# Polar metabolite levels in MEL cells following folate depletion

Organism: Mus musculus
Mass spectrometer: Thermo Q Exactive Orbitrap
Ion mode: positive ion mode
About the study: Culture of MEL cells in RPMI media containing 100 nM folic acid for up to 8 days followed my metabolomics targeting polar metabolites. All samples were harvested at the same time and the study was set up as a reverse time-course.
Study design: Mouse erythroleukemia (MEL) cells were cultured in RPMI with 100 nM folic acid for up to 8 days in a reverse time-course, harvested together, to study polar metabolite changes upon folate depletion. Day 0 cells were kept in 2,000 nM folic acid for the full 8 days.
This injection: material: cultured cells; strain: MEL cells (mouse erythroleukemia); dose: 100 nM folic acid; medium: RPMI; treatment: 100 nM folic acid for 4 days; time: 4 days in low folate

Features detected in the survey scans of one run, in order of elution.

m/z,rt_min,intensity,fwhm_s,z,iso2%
369.351,2.25,2.1e5,11,1,-
798.598,2.25,1.7e5,10,-,-
290.207,2.25,1.4e5,5,-,-
791.538,2.25,1.3e5,7,-,-
691.545,2.25,9.9e4,10,-,-
462.190,2.25,9.9e4,4,-,-
425.275,2.25,6.5e4,6,-,-
254.211,2.25,6.4e4,3,-,-
429.279,2.25,6.3e4,4,-,-
648.627,2.27,1.8e5,25,-,-
213.152,2.27,1.7e5,15,-,-
663.453,2.27,1.7e5,199,-,-
842.661,2.27,1.5e5,13,-,-
247.166,2.27,1.2e5,16,-,-
694.563,2.27,1.1e5,10,-,-
450.226,2.27,1.0e5,9,-,-
528.258,2.27,6.7e4,4,-,-
372.347,2.27,5.3e4,3,-,-
177.112,2.30,3.1e5,16,-,-
195.113,2.30,1.7e5,15,-,-
703.544,2.30,1.0e5,13,-,-
256.155,2.30,8.0e4,9,-,-
483.199,2.30,7.3e4,4,-,-
257.222,2.30,5.4e4,4,-,-
428.373,2.32,2.0e5,37,-,-
125.107,2.32,1.3e5,13,-,-
83.060,2.32,1.1e5,13,-,-
186.112,2.35,1.4e5,16,-,-
257.152,2.35,9.2e4,6,-,-
246.206,2.35,9.2e4,18,-,-
129.102,2.35,8.3e4,7,-,-
142.086,2.35,7.1e4,12,-,-
729.524,2.35,6.7e4,7,-,-
266.160,2.35,6.1e4,4,-,-
342.190,2.35,5.9e4,3,-,-
288.180,2.35,5.6e4,4,-,-
544.457,2.35,5.4e4,6,-,-
280.162,2.35,5.4e4,4,-,-
360.362,2.37,5.5e5,50,-,-
100.076,2.37,2.0e5,41,-,-
174.112,2.37,1.5e5,16,-,-
787.662,2.37,1.2e5,12,-,-
627.533,2.37,1.0e5,12,-,-
228.123,2.37,9.8e4,10,-,-
228.232,2.37,9.6e4,20,-,-
416.373,2.37,8.8e4,28,-,-
156.138,2.37,7.2e4,6,-,-
87.175,2.37,6.6e4,6,-,-
275.106,2.37,6.3e4,4,-,-
791.538,2.40,1.0e5,13,-,-
328.248,2.40,6.4e4,4,-,-
150.112,2.42,8.3e4,18,-,-
301.118,2.44,2.4e5,16,-,-
183.092,2.44,1.3e5,18,-,-
288.112,2.44,8.0e4,15,-,-
186.196,2.44,7.8e4,20,-,-
354.284,2.44,6.8e4,4,-,-
172.071,2.44,6.7e4,6,-,-
78.504,2.44,6.1e4,9,-,-
496.420,2.44,6.0e4,4,-,-
331.002,2.44,5.4e4,4,-,-
160.076,2.47,3.8e5,10,-,-
361.365,2.47,1.5e5,45,-,-
167.081,2.47,1.1e5,12,-,-
112.095,2.47,9.7e4,53,-,-
170.109,2.47,9.0e4,7,-,-
570.456,2.47,7.5e4,6,-,-
127.086,2.47,7.4e4,13,-,-
240.142,2.47,6.6e4,6,-,-
182.092,2.49,2.3e5,15,-,-
96.081,2.49,1.7e5,243,-,-
259.238,2.49,1.5e5,213,-,-
318.300,2.49,9.7e4,37,1,-
776.577,2.49,9.1e4,9,-,-
739.509,2.49,9.0e4,13,-,-
198.112,2.49,8.4e4,10,-,-
116.126,2.49,7.7e4,13,-,-
204.087,2.49,7.3e4,10,-,-
148.025,2.49,7.1e4,6,-,-
680.511,2.49,6.7e4,7,-,-
340.267,2.49,5.7e4,9,-,-
302.121,2.50,5.8e4,15,-,-
172.097,2.52,2.8e5,15,-,-
254.115,2.52,2.2e5,9,-,-
222.052,2.52,1.2e5,9,-,-
97.991,2.52,8.7e4,10,-,-
185.184,2.52,8.6e4,16,-,-
272.294,2.52,7.4e4,47,-,-
204.123,2.52,6.3e4,6,-,-
266.159,2.52,5.4e4,4,-,-
114.111,2.54,2.4e5,258,-,-
204.069,2.54,2.0e5,31,-,-
274.257,2.54,1.2e5,204,-,-
250.051,2.54,7.0e4,10,-,-
156.138,2.54,6.7e4,7,-,-
262.165,2.54,6.6e4,4,-,-
286.117,2.57,1.9e5,63,-,-
245.222,2.57,1.1e5,16,-,-
798.539,2.57,8.9e4,7,-,-
334.295,2.57,7.9e4,28,-,-
760.655,2.57,7.9e4,6,-,-
193.002,2.57,7.0e4,7,-,-
260.185,2.57,6.9e4,4,-,-
472.435,2.57,6.6e4,9,-,-
296.258,2.57,5.4e4,6,-,-
138.091,2.59,2.7e5,16,-,-
727.544,2.59,8.5e4,13,-,-
339.180,2.59,7.3e4,6,-,-
759.605,2.59,6.7e4,7,-,-
169.076,2.61,3.2e5,13,-,-
199.086,2.61,1.3e5,16,-,-
346.310,2.61,7.6e4,35,-,-
368.424,2.61,6.7e4,12,-,-
403.362,2.61,5.7e4,19,-,-
183.113,2.64,2.6e5,16,-,-
254.159,2.64,1.1e5,18,-,-
211.169,2.64,7.6e4,10,-,-
257.152,2.64,7.2e4,11,-,-
159.168,2.64,6.8e4,6,-,-
184.074,2.64,6.2e4,6,-,-
200.128,2.64,5.9e4,6,-,-
445.312,2.64,5.7e4,9,-,-
290.123,2.64,5.3e4,7,-,-
402.357,2.66,2.7e5,47,-,-
133.086,2.66,2.5e5,16,-,-
312.326,2.66,1.5e5,35,-,-
274.132,2.66,1.4e5,13,-,-
260.185,2.66,5.9e4,9,-,-
89.060,2.69,4.9e5,15,-,-
173.078,2.69,2.2e5,12,-,-
263.139,2.69,5.8e4,9,-,-
332.206,2.69,5.3e4,4,-,-
251.123,2.71,5.8e5,19,-,-
186.058,2.71,2.4e5,32,-,-
188.056,2.71,2.3e5,29,-,-
140.082,2.71,1.8e5,7,-,-
112.087,2.71,1.5e5,7,-,-
125.082,2.71,1.5e5,16,-,-
145.097,2.71,1.5e5,15,-,-
159.082,2.71,1.5e5,12,-,-
309.086,2.71,1.2e5,32,-,-
174.112,2.71,7.8e4,12,-,-
97.991,2.71,6.7e4,6,-,-
358.222,2.71,6.4e4,10,-,-
343.295,2.71,6.0e4,4,-,-
816.639,2.71,6.0e4,10,-,-
354.227,2.71,5.9e4,4,-,-
190.126,2.71,5.6e4,7,-,-
274.165,2.71,5.4e4,6,-,-
143.081,2.71,5.4e4,6,-,-
304.299,2.74,5.1e5,44,1,-
162.058,2.74,4.3e5,25,-,-
170.045,2.74,3.1e5,18,-,-
206.139,2.74,1.2e5,18,-,-
151.103,2.74,9.8e4,9,-,-
112.076,2.74,9.2e4,37,-,-
198.112,2.74,9.1e4,32,-,-
173.128,2.74,8.7e4,106,-,-
804.552,2.74,8.6e4,19,-,-
152.070,2.74,8.0e4,15,-,-
284.331,2.74,7.2e4,15,-,-
258.170,2.74,7.2e4,4,-,-
320.163,2.74,6.9e4,31,-,-
727.545,2.74,6.8e4,7,-,-
516.425,2.74,5.5e4,4,-,-
131.081,2.76,4.3e5,16,-,-
74.060,2.76,1.9e5,13,-,-
70.065,2.76,1.5e5,26,-,-
214.253,2.76,9.4e4,29,-,-
753.560,2.76,5.7e4,7,-,-
296.098,2.79,5.6e5,16,-,-
176.139,2.79,1.6e5,12,-,-
664.460,2.79,1.5e5,237,-,-
680.479,2.79,1.3e5,180,-,-
736.575,2.79,8.4e4,13,-,-
798.634,2.79,7.0e4,6,-,-
156.102,2.79,6.4e4,7,-,-
304.175,2.79,6.2e4,4,-,-
297.137,2.79,5.4e4,6,-,-
620.436,2.81,1.3e5,206,-,-
570.457,2.81,1.0e5,18,-,-
181.108,2.81,9.7e4,15,-,-
776.642,2.81,6.4e4,7,-,-
211.119,2.81,6.1e4,10,-,-
85.076,2.83,3.2e5,13,-,-
731.604,2.83,7.0e4,9,-,-
297.102,2.83,6.8e4,10,-,-
444.368,2.83,6.3e4,29,-,-
308.134,2.83,5.4e4,7,-,-
340.348,2.83,5.4e4,7,-,-
801.618,2.86,6.4e4,6,-,-
743.540,2.86,5.5e4,6,-,-
217.107,2.88,4.4e5,41,-,-
252.144,2.88,2.5e5,41,-,-
281.179,2.88,1.9e5,38,-,-
305.243,2.88,7.0e4,21,-,-
275.233,2.88,6.8e4,12,-,-
336.165,2.88,6.5e4,9,-,-
272.138,2.88,5.5e4,9,-,-
778.535,2.88,5.3e4,6,-,-
